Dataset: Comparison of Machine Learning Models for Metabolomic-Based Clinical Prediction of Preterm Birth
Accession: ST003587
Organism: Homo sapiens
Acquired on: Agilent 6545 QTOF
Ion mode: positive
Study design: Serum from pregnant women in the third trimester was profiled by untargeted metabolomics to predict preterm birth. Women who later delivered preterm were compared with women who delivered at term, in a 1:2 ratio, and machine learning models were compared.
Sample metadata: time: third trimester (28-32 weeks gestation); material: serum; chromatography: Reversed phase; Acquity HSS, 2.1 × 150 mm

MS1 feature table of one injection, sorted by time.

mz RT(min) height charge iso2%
211.132 7.06 6.3e2 - -
381.187 7.07 2.0e3 1 -
447.291 7.07 7.8e2 - -
292.151 7.07 2.4e3 - -
535.343 7.07 1.8e3 - -
269.171 7.07 7.3e2 - -
292.190 7.07 6.3e2 - -
236.162 7.08 4.1e3 1 -
491.317 7.08 8.1e2 - -
291.018 7.08 7.3e2 - -
326.195 7.08 7.2e2 - -
151.075 7.08 6.0e2 - -
223.130 7.08 1.3e3 - -
230.049 7.08 1.2e3 - -
189.022 7.08 1.2e3 - -
133.064 7.08 1.1e3 - -
235.027 7.08 8.5e2 - -
275.123 7.08 6.6e2 - -
291.120 7.09 4.5e3 1 -
221.114 7.09 2.4e3 - -
182.154 7.09 6.7e2 - -
123.081 7.11 1.6e3 - -
211.094 7.11 7.4e2 - -
296.219 7.11 6.2e2 - -
315.177 7.11 4.0e3 1 -
579.370 7.11 2.2e3 1 -
251.161 7.12 1.2e3 - -
171.138 7.12 8.0e2 - -
668.425 7.12 7.8e2 - -
284.236 7.12 6.7e2 - -
623.396 7.12 2.8e3 1 -
219.098 7.12 6.2e2 - -
711.448 7.13 1.8e3 1 -
327.176 7.13 1.2e3 - -
186.956 7.13 9.2e2 - -
667.422 7.13 2.4e3 - -
389.232 7.13 2.3e3 - -
367.218 7.13 1.7e3 - -
153.128 7.13 1.0e3 - -
341.192 7.14 2.2e3 1 -
269.136 7.14 1.5e3 - -
755.474 7.15 1.1e3 1 -
389.733 7.15 8.7e2 2 -
163.075 7.16 3.8e3 1 -
145.065 7.16 1.3e3 - -
142.042 7.16 1.0e3 - -
117.069 7.16 9.1e2 - -
185.057 7.16 6.4e2 - -
121.528 7.16 6.0e2 - -
209.114 7.17 3.7e3 1 -
205.119 7.17 1.1e3 - -
284.960 7.17 8.6e2 - -
799.500 7.17 6.7e2 - -
205.120 7.17 1.2e3 - -
583.306 7.17 8.2e2 - -
157.070 7.18 3.9e3 2 -
407.202 7.18 2.5e3 - -
239.163 7.18 1.2e3 - -
295.069 7.18 1.1e3 - -
455.772 7.18 1.1e3 - -
125.095 7.18 9.7e2 - -
286.957 7.18 7.7e2 - -
593.326 7.18 3.7e3 1 -
313.132 7.18 3.4e3 1 -
411.245 7.18 2.7e3 2 -
294.158 7.18 2.0e3 2 -
320.182 7.18 1.9e3 - -
227.059 7.18 1.8e3 - -
382.143 7.18 1.7e3 - -
587.309 7.18 1.4e3 1 -
328.096 7.18 9.0e2 - -
376.126 7.18 7.5e2 - -
404.125 7.18 6.4e2 - -
329.102 7.18 6.1e2 - -
158.154 7.19 2.9e3 - -
433.258 7.19 2.5e3 2 -
359.137 7.19 1.5e3 - -
171.101 7.19 8.1e2 - -
398.108 7.19 6.7e2 - -
455.271 7.20 2.2e3 - -
301.198 7.21 3.9e3 1 -
321.166 7.21 1.4e3 1 -
332.653 7.21 1.0e3 - -
300.197 7.21 6.5e2 - -
626.352 7.21 3.6e3 1 -
648.334 7.21 2.4e3 1 -
324.213 7.21 2.1e3 - -
345.202 7.21 1.1e3 - -
535.286 7.21 1.0e3 1 -
499.297 7.22 1.5e3 1 -
277.117 7.22 1.4e3 2 -
333.165 7.22 7.1e2 - -
130.533 7.22 6.0e2 - -
160.544 7.22 2.7e3 2 -
477.285 7.22 1.8e3 2 -
138.549 7.22 1.7e3 - -
466.314 7.23 1.4e3 - -
373.218 7.23 1.3e3 - -
285.166 7.23 8.4e2 - -
325.058 7.23 6.3e2 - -
260.080 7.23 6.3e2 - -
488.298 7.23 1.7e3 1 -
249.608 7.23 9.1e2 - -
543.323 7.23 7.9e2 2 -
241.107 7.23 7.4e2 - -
365.156 7.23 6.3e2 - -
263.088 7.24 3.1e3 1 -
499.799 7.24 7.8e2 - -
285.070 7.24 2.4e3 1 -
313.160 7.24 1.4e3 - -
339.177 7.24 1.3e3 - -
391.207 7.24 9.9e2 - -
277.105 7.24 6.7e2 - -
521.811 7.24 6.1e2 - -
309.166 7.25 4.6e3 1 -
266.145 7.25 2.5e3 2 -
497.204 7.25 1.3e3 - -
415.193 7.25 6.2e2 - -
127.112 7.25 3.8e3 - -
358.181 7.25 3.0e3 2 -
248.117 7.25 6.1e2 - -
364.116 7.25 6.0e2 - -
131.001 7.26 4.3e3 - -
521.262 7.26 1.9e3 1 -
170.083 7.26 1.8e3 2 -
313.096 7.26 1.7e3 1 -
490.221 7.26 1.5e3 1 -
188.000 7.26 1.4e3 - -
109.101 7.26 1.1e3 - -
538.252 7.26 1.1e3 - -
175.080 7.26 8.7e2 - -
375.219 7.26 7.5e2 - -
405.077 7.26 6.6e2 - -
275.121 7.26 6.1e2 - -
172.028 7.27 2.0e3 - -
293.135 7.27 1.9e3 1 -
411.197 7.27 1.7e3 - -
150.071 7.27 1.4e3 - -
291.156 7.27 1.3e3 - -
230.143 7.27 1.2e3 2 -
145.122 7.27 7.4e2 - -
246.118 7.27 7.4e2 - -
259.129 7.27 7.2e2 - -
371.098 7.27 6.0e2 - -
190.001 7.27 5.9e2 - -
320.100 7.27 3.9e3 1 -
327.140 7.27 1.5e3 1 -
255.116 7.27 1.4e3 - -
57.069 7.27 1.3e3 - -
277.140 7.28 3.6e3 1 -
342.151 7.28 7.8e2 - -
249.108 7.28 5.0e3 1 -
336.213 7.28 7.8e2 - -
499.250 7.29 3.7e3 1 -
295.070 7.30 1.7e3 - -
247.130 7.32 2.6e3 - -
410.289 7.32 1.5e3 1 -
433.275 7.32 3.8e3 - -
219.098 7.33 8.2e2 - -
329.194 7.34 2.1e3 1 -
147.030 7.34 7.7e2 - -
167.143 7.34 7.0e2 - -
477.301 7.34 2.1e3 1 -
193.119 7.34 2.0e3 - -
346.225 7.34 9.8e2 - -
434.279 7.34 7.7e2 - -
157.083 7.34 7.7e2 - -
337.197 7.35 9.4e2 - -
185.154 7.35 6.8e2 - -
204.589 7.35 6.5e2 - -
239.127 7.36 3.3e3 - -
163.075 7.36 2.7e3 1 -
255.156 7.36 1.4e3 - -
191.105 7.36 7.8e2 - -
390.250 7.37 2.4e3 1 -
101.949 7.37 1.3e3 - -
391.207 7.37 1.2e3 - -
323.079 7.37 1.2e3 - -
275.124 7.37 1.1e3 - -
463.190 7.37 1.0e3 - -
105.033 7.37 9.1e2 - -
220.934 7.37 6.7e2 - -
125.986 7.37 3.1e3 - -
355.143 7.37 3.0e3 1 -
311.182 7.37 2.6e3 1 -
210.080 7.37 2.4e3 - -
355.210 7.37 2.0e3 1 -
216.097 7.37 1.8e3 - -
271.049 7.37 1.5e3 - -
243.055 7.37 1.5e3 - -
90.976 7.37 1.2e3 - -
439.192 7.37 1.2e3 - -
159.554 7.37 1.0e3 - -
226.052 7.37 8.2e2 - -
340.178 7.37 7.1e2 - -
288.921 7.37 6.6e2 - -
237.040 7.37 6.3e2 - -
256.085 7.37 6.2e2 - -
299.150 7.37 6.1e2 - -
169.053 7.38 2.0e3 - -
84.959 7.38 1.4e3 - -
206.088 7.38 1.3e3 - -
215.059 7.38 8.9e2 - -
269.079 7.38 6.3e2 - -
233.113 7.38 1.9e3 1 -
199.180 7.38 1.4e3 - -
221.162 7.38 1.2e3 - -
91.504 7.38 1.0e3 - -
90.507 7.39 2.3e3 - -
69.994 7.39 1.1e3 - -
158.154 7.39 3.2e3 1 -
205.143 7.39 7.5e2 - -
87.044 7.39 6.8e2 - -
332.182 7.40 4.2e3 1 -
387.204 7.40 1.2e3 - -
402.168 7.40 1.1e3 1 -
175.080 7.40 9.4e2 - -
309.128 7.40 4.8e3 1 -
307.100 7.40 9.7e2 - -
129.057 7.40 7.1e2 - -
57.069 7.41 1.9e3 - -
563.244 7.41 1.2e3 1 -
315.165 7.41 9.3e2 2 -
605.355 7.41 8.9e2 - -
315.117 7.41 6.6e2 - -
230.247 7.41 7.1e2 - -
296.255 7.41 6.8e2 - -
248.117 7.42 2.4e3 2 -
355.695 7.42 8.6e2 - -
565.353 7.42 7.5e2 - -
405.078 7.43 1.8e3 - -
325.092 7.43 1.3e3 - -
259.136 7.43 6.7e2 - -
589.249 7.43 6.6e2 - -
247.119 7.43 4.8e3 2 -
481.274 7.43 4.1e3 1 -
388.088 7.43 2.9e3 1 -
240.129 7.43 2.8e3 2 -
367.171 7.43 2.2e3 1 -
190.000 7.43 1.7e3 - -
257.106 7.43 1.6e3 - -
475.256 7.43 1.6e3 - -
512.203 7.43 1.6e3 1 -
365.124 7.43 1.5e3 - -
369.188 7.43 1.5e3 - -
352.199 7.43 1.1e3 2 -
357.192 7.43 1.0e3 - -
488.225 7.43 9.3e2 - -
191.996 7.43 8.8e2 - -
145.122 7.43 8.4e2 - -
606.239 7.43 8.1e2 - -
376.183 7.43 7.7e2 - -
574.172 7.43 6.9e2 - -
231.143 7.43 6.8e2 - -
377.192 7.43 6.6e2 - -
349.204 7.44 4.8e3 2 -
107.966 7.44 3.3e3 - -
230.144 7.44 3.3e3 2 -
371.098 7.44 3.0e3 - -
188.000 7.44 2.6e3 - -
356.194 7.44 1.7e3 2 -
109.101 7.44 1.6e3 - -
243.941 7.44 1.4e3 - -
366.181 7.44 1.2e3 - -
223.049 7.44 1.1e3 - -
140.068 7.44 9.4e2 - -
359.183 7.44 9.4e2 - -
321.084 7.44 8.2e2 - -
260.931 7.44 8.2e2 - -
511.233 7.44 8.1e2 - -
367.126 7.44 6.9e2 - -
278.173 7.44 6.8e2 - -
525.254 7.44 6.0e2 - -
355.194 7.44 1.9e3 - -
183.069 7.44 1.5e3 - -
456.283 7.44 1.4e3 2 -
373.663 7.44 1.3e3 2 -
350.218 7.44 1.2e3 2 -
319.082 7.44 1.1e3 - -
482.739 7.44 1.1e3 2 -
623.229 7.44 8.4e2 - -
425.177 7.44 7.9e2 - -
456.075 7.44 6.4e2 - -
276.156 7.45 2.8e3 1 -
460.295 7.45 1.1e3 - -
453.207 7.45 6.2e2 - -
364.116 7.45 8.2e2 - -
263.123 7.46 2.9e3 - -
353.191 7.46 1.0e3 1 -
401.219 7.46 7.2e2 - -
304.150 7.46 6.4e2 - -
245.114 7.47 2.5e3 - -
172.028 7.47 2.2e3 - -
385.182 7.47 7.9e2 - -
349.157 7.48 2.3e3 1 -
170.083 7.48 2.3e3 - -
392.729 7.48 1.5e3 2 -
313.096 7.48 8.3e2 - -
399.234 7.48 8.1e2 - -
112.990 7.48 7.7e2 - -
150.072 7.48 3.0e3 - -
409.182 7.48 2.1e3 1 -
290.268 7.48 9.9e2 - -
343.206 7.48 8.9e2 - -
280.188 7.48 7.0e2 - -
211.169 7.48 6.9e2 - -
313.197 7.49 2.9e3 - -
315.177 7.49 1.3e3 - -
355.172 7.49 1.2e3 - -
292.189 7.49 9.0e2 - -
299.181 7.49 8.4e2 - -
155.107 7.49 7.6e2 - -
185.154 7.49 7.5e2 - -
281.135 7.49 1.9e3 - -
310.200 7.49 1.5e3 1 -
252.128 7.49 1.3e3 - -
255.156 7.49 9.1e2 - -
293.135 7.50 4.4e3 1 -
318.075 7.50 1.4e3 - -
235.130 7.50 1.3e3 - -
365.156 7.50 9.3e2 - -
387.233 7.50 8.6e2 - -
303.156 7.50 6.9e2 - -
150.090 7.50 6.4e2 - -
259.129 7.50 1.4e3 - -
247.125 7.50 1.3e3 - -
359.202 7.50 1.2e3 1 -
271.152 7.51 7.6e2 - -
277.141 7.51 2.5e3 1 -
394.185 7.51 7.7e2 - -
431.259 7.51 6.1e2 - -
217.120 7.52 2.8e3 - -
293.171 7.52 2.8e3 1 -
311.145 7.52 1.5e3 - -
163.112 7.52 8.5e2 - -
403.229 7.52 8.3e2 - -
375.175 7.52 6.9e2 - -
295.187 7.53 3.2e3 1 -
139.112 7.53 6.8e2 - -
179.104 7.53 6.3e2 - -
221.114 7.53 5.9e2 - -
233.106 7.53 2.0e3 1 -
211.131 7.53 2.0e3 - -
243.157 7.53 6.1e2 - -
288.253 7.55 1.9e3 1 -
332.205 7.55 6.0e2 - -
484.793 7.56 1.2e3 2 -
418.754 7.56 1.0e3 - -
528.820 7.56 1.0e3 2 -
361.197 7.56 8.7e2 - -
572.846 7.56 6.2e2 - -
295.151 7.56 2.7e3 1 -
367.210 7.56 1.5e3 1 -
550.331 7.56 1.3e3 - -
681.437 7.56 1.3e3 - -
333.166 7.56 8.6e2 - -
206.151 7.56 7.6e2 - -
451.228 7.56 6.8e2 - -
272.258 7.56 6.3e2 - -
462.279 7.57 2.5e3 - -
393.187 7.57 1.9e3 - -
484.292 7.58 2.2e3 1 -
396.240 7.58 1.8e3 2 -
309.144 7.58 1.4e3 - -
769.489 7.58 8.9e2 - -
572.344 7.58 8.4e2 - -
212.088 7.58 6.0e2 - -
440.266 7.58 2.8e3 2 -
259.093 7.58 2.5e3 1 -
506.305 7.58 1.9e3 2 -
594.358 7.58 7.5e2 - -
329.157 7.58 6.6e2 - -
550.832 7.58 6.4e2 - -
418.252 7.59 2.1e3 - -
528.318 7.59 1.5e3 - -
725.463 7.59 1.1e3 1 -
637.411 7.59 1.2e3 - -
374.226 7.59 1.1e3 - -
219.135 7.59 8.3e2 - -
302.214 7.60 3.8e3 1 -
68.993 7.60 1.2e3 - -
283.129 7.60 1.0e3 - -
462.780 7.60 1.1e3 2 -
405.250 7.60 7.0e2 - -
136.059 7.60 6.4e2 - -
239.125 7.61 2.2e3 1 -
383.203 7.61 9.8e2 - -
239.161 7.62 7.7e2 - -
289.177 7.62 7.5e2 - -
148.562 7.62 6.3e2 - -
301.140 7.62 1.5e3 - -
593.385 7.63 7.5e2 - -
367.171 7.64 1.0e3 - -
409.218 7.65 1.6e3 1 -
345.202 7.65 1.4e3 - -
335.182 7.65 1.9e3 1 -
172.169 7.65 1.8e3 - -
286.143 7.66 2.6e3 - -
249.109 7.67 9.6e2 - -
288.289 7.67 6.1e2 - -
